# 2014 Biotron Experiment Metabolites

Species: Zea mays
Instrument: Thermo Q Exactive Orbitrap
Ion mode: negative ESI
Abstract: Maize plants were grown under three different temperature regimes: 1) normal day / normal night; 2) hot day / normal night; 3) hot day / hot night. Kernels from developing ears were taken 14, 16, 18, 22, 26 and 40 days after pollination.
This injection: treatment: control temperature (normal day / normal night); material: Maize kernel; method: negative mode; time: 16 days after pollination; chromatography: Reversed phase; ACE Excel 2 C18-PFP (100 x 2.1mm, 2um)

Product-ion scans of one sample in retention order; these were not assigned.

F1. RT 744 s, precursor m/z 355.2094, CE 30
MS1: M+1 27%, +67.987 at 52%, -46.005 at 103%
• 50.714=6
• 61.940=6
• 114.334=7
• 186.869=6
• 188.414=6
• 287.223=100

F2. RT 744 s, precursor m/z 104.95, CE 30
• 52.655=95
• 73.046=99
• 76.548=100

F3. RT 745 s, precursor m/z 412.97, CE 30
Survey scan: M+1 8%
• 95.123=3
• 118.993=14
• 156.955=4
• 168.989=100
• 218.986=19
• 242.037=4

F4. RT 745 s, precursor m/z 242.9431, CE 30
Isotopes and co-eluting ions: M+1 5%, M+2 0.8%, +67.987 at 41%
• 118.966=3
• 146.961=73
• 174.956=100
• 175.960=2

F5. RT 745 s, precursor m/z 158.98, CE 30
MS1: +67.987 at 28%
• 93.929=2
• 102.989=20
• 130.983=100
• 131.984=5
• 135.107=2

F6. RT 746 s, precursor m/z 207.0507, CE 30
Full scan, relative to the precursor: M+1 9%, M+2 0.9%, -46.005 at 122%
• 59.013=16
• 71.013=6
• 73.029=38
• 85.029=4
• 89.024=5
• 101.024=13
• 131.035=5
• 133.051=7
• 139.002=3
• 161.045=100

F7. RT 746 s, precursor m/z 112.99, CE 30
• 68.995=100
• 84.990=5

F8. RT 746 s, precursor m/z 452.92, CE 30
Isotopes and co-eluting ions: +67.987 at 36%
• 89.024=6
• 112.986=100
• 180.974=10

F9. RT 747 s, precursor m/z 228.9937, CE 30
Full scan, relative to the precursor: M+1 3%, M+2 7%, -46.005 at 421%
• 68.995=8
• 112.986=100
• 132.992=3
• 182.989=39

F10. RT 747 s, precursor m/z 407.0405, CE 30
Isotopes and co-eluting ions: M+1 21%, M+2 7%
• 94.980=37
• 96.976=100
• 122.976=4
• 169.028=5
• 181.007=2
• 321.022=21
• 323.018=76
• 324.022=6
• 341.029=10

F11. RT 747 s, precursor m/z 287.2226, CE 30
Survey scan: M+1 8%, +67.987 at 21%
• 172.886=4
• 241.217=4
• 285.208=5
• 287.223=100

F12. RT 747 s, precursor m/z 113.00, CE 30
• 68.995=100
• 84.990=4

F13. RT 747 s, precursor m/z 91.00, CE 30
• 50.014=69
• 54.020=95
• 58.029=71
• 66.071=85
• 69.996=68
• 71.904=73
• 72.103=100
• 73.055=76
• 80.972=81
• 82.047=71

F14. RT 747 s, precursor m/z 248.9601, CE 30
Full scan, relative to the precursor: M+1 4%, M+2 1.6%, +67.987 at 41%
• 112.986=100
• 154.973=4

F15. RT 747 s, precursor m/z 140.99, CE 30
• 69.034=20
• 72.992=100
• 95.056=16
• 99.008=15

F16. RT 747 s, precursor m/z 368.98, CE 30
• 118.992=17
• 164.927=44
• 168.989=100
• 174.955=13
• 218.988=9

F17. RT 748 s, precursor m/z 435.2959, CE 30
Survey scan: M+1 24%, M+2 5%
• 57.084=14
• 89.879=14
• 226.214=15
• 315.252=100
• 320.950=17

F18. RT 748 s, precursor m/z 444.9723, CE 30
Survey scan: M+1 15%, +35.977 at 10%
• 68.001=6
• 83.025=7
• 96.960=9
• 104.954=24
• 112.985=14
• 118.993=100
• 156.085=8
• 168.990=8
• 174.104=8
• 195.992=6
• 280.946=7
• 331.153=8
• 380.978=37

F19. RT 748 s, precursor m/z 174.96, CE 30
• 118.966=10
• 146.961=100
• 147.965=2
• 174.956=9

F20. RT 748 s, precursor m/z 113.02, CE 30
• 68.995=100
• 84.990=7

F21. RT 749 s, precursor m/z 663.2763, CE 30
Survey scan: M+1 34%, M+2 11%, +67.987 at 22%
• 78.959=5
• 152.996=100
• 223.001=9
• 241.012=37
• 254.921=2
• 259.023=2
• 279.233=85
• 280.237=3
• 315.049=32
• 595.289=33
• 596.300=2

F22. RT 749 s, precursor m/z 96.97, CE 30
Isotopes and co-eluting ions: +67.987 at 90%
• 78.958=100
• 96.969=20

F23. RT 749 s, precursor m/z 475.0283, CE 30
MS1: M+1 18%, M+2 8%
• 68.995=38
• 112.985=100

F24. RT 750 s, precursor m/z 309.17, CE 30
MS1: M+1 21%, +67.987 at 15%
• 59.013=12
• 99.008=10
• 104.953=18
• 112.986=3
• 115.076=4
• 151.077=2
• 152.085=3
• 162.105=11
• 167.108=2
• 179.108=3
• 180.079=4
• 183.140=4
• 190.100=4
• 208.111=4
• 209.155=17
• 219.175=17
• 221.191=4
• 237.150=9
• 247.171=3
• 265.181=3
• 277.180=100
• 278.185=10
• 281.178=3
• 291.161=7
• 309.174=23

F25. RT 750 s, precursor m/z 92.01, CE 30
• 63.005=27
• 65.014=100
• 74.951=27

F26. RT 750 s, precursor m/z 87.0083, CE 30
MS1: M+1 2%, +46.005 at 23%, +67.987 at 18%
• 53.143=5
• 56.025=5
• 61.239=5
• 67.297=5
• 87.008=100

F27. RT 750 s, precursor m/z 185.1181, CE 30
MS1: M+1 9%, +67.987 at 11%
• 113.989=9
• 116.928=100
• 117.928=10
• 118.992=11
• 185.118=15

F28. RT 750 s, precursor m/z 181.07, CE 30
• 68.995=5
• 71.013=2
• 86.986=9
• 89.024=2
• 101.024=3
• 112.985=100
• 113.989=2
• 181.072=8

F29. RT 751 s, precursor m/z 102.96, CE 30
• 59.013=36
• 61.988=17
• 66.039=17
• 74.961=100

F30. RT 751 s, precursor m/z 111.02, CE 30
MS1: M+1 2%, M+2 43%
• 59.013=100
• 65.001=6
• 67.018=4
• 68.086=3
• 111.020=31

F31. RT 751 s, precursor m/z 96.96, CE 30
• 78.958=100
• 96.960=42

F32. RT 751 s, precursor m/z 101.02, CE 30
• 57.034=28
• 59.013=32
• 73.029=100

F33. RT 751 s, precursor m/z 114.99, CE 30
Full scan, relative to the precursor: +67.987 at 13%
• 67.037=9
• 68.995=100
• 69.998=52
• 71.013=15
• 72.045=10
• 84.990=9

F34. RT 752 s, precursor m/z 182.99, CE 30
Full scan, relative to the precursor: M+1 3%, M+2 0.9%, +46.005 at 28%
• 68.995=26
• 112.985=100
• 113.989=3

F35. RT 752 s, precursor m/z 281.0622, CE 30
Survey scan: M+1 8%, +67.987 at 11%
• 187.037=41
• 206.095=7
• 261.055=100
• 281.064=67

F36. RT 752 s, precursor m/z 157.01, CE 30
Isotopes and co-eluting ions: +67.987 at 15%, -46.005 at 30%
• 89.024=100
• 90.027=3

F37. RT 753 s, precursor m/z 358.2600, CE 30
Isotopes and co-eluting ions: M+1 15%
• 61.353=71
• 85.659=80
• 87.756=65
• 142.815=69
• 147.414=71
• 311.224=100

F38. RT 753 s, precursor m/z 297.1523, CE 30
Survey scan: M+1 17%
• 92.927=12
• 93.012=5
• 102.956=9
• 112.985=11
• 120.005=5
• 297.152=100

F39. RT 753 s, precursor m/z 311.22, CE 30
• 146.961=20
• 171.103=2
• 174.956=100
• 175.960=5
• 293.211=13
• 311.223=26

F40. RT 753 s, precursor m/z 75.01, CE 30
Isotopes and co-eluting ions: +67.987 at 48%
• 66.916=2
• 72.993=4
• 75.008=100
